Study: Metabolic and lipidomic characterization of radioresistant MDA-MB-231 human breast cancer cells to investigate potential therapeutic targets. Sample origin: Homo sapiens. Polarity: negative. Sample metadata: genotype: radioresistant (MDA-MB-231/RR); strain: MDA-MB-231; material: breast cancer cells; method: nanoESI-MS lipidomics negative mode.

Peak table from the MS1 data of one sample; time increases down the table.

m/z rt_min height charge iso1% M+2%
1042.6 1.02 3.9e3 - - -
1064.6 1.02 3.7e3 - - -
580.5 1.02 3.2e3 - - -
549.1 1.02 3.1e3 - - -
1039.8 1.02 2.8e3 - - -
783.9 1.02 5.1e3 - - -
630.3 1.02 3.8e3 - - -
861.7 1.02 3.6e3 - - -
1086.9 1.02 3.3e3 - - -
774.5 1.02 3.3e3 - - -
764.4 1.02 3.0e3 - - -
804.6 1.02 2.9e3 - - -
790.8 1.02 2.9e3 - - -
718.8 1.03 5.9e3 - - -
587.9 1.03 5.5e3 - - -
758.3 1.03 4.8e3 - - -
776.6 1.03 3.9e3 - - -
642.2 1.03 3.4e3 - - -
761.5 1.03 5.6e3 - - -
722.5 1.03 3.1e3 - - -
634.5 1.03 3.1e3 - - -
638.1 1.03 3.1e3 - - -
622.1 1.03 3.1e3 - - -
623.8 1.03 3.0e3 - - -
873.5 1.03 3.0e3 - - -
582.3 1.03 6.3e3 - - -
615.0 1.03 4.6e3 - - -
809.1 1.03 4.3e3 - - -
615.1 1.03 4.2e3 - - -
559.9 1.03 4.7e3 - - -
600.2 1.03 4.1e3 - - -
589.6 1.03 3.5e3 - - -
1061.6 1.03 3.4e3 - - -
533.5 1.03 3.4e3 - - -
835.1 1.03 3.2e3 - - -
864.7 1.03 3.0e3 - - -
1057.5 1.03 3.0e3 - - -
883.6 1.03 2.9e3 - - -
595.9 1.04 5.8e3 - - -
832.6 1.04 3.2e3 - - -
1043.0 1.04 2.8e3 - - -
606.2 1.04 5.1e3 - - -
550.1 1.04 5.1e3 - - -
762.4 1.04 3.7e3 - - -
1066.1 1.04 3.5e3 - - -
844.5 1.04 3.2e3 - - -
864.5 1.04 2.9e3 - - -
568.2 1.04 6.9e3 - - -
818.4 1.04 6.1e3 - - -
568.0 1.04 5.4e3 - - -
593.5 1.04 5.3e3 - - -
834.5 1.04 4.7e3 - - -
750.7 1.04 4.5e3 - - -
640.1 1.04 4.3e3 - - -
567.3 1.04 4.2e3 - - -
630.2 1.04 4.1e3 - - -
775.6 1.04 3.5e3 - - -
1088.6 1.04 3.4e3 - - -
716.6 1.04 3.0e3 - - -
1041.6 1.04 3.0e3 - - -
610.5 1.04 6.6e3 - - -
1067.7 1.04 4.1e3 - - -
632.9 1.04 4.1e3 - - -
1068.2 1.04 3.9e3 1 88 -
577.2 1.04 3.8e3 - - -
1086.2 1.04 3.7e3 - - -
591.5 1.04 3.3e3 - - -
556.1 1.04 3.1e3 - - -
654.5 1.04 2.9e3 - - -
630.8 1.04 3.8e3 - - -
618.0 1.04 3.2e3 - - -
533.4 1.04 3.1e3 - - -
758.2 1.05 4.8e3 - - -
805.5 1.05 4.5e3 - - -
597.9 1.05 4.4e3 - - -
1063.5 1.05 4.0e3 - - -
1070.2 1.05 3.3e3 - - -
641.7 1.05 3.1e3 - - -
834.9 1.05 3.1e3 - - -
846.4 1.05 2.8e3 - - -
600.1 1.05 4.3e3 1 45 -
1066.9 1.05 4.3e3 1 107 -
595.6 1.05 3.8e3 - - -
834.3 1.05 3.4e3 - - -
792.4 1.05 3.2e3 - - -
1058.3 1.05 3.0e3 - - -
617.1 1.05 4.8e3 - - -
766.5 1.05 3.5e3 1 66 -
774.4 1.05 3.4e3 - - -
636.9 1.05 3.2e3 - - -
1093.6 1.05 2.9e3 - - -
1095.6 1.05 2.9e3 1 75 -
580.3 1.05 6.0e3 - - -
790.6 1.05 5.0e3 1 67 -
789.9 1.05 4.5e3 - - -
719.6 1.05 4.3e3 - - -
597.1 1.05 4.3e3 - - -
616.6 1.05 4.0e3 - - -
1039.3 1.05 3.5e3 - - -
1089.2 1.05 3.2e3 - - -
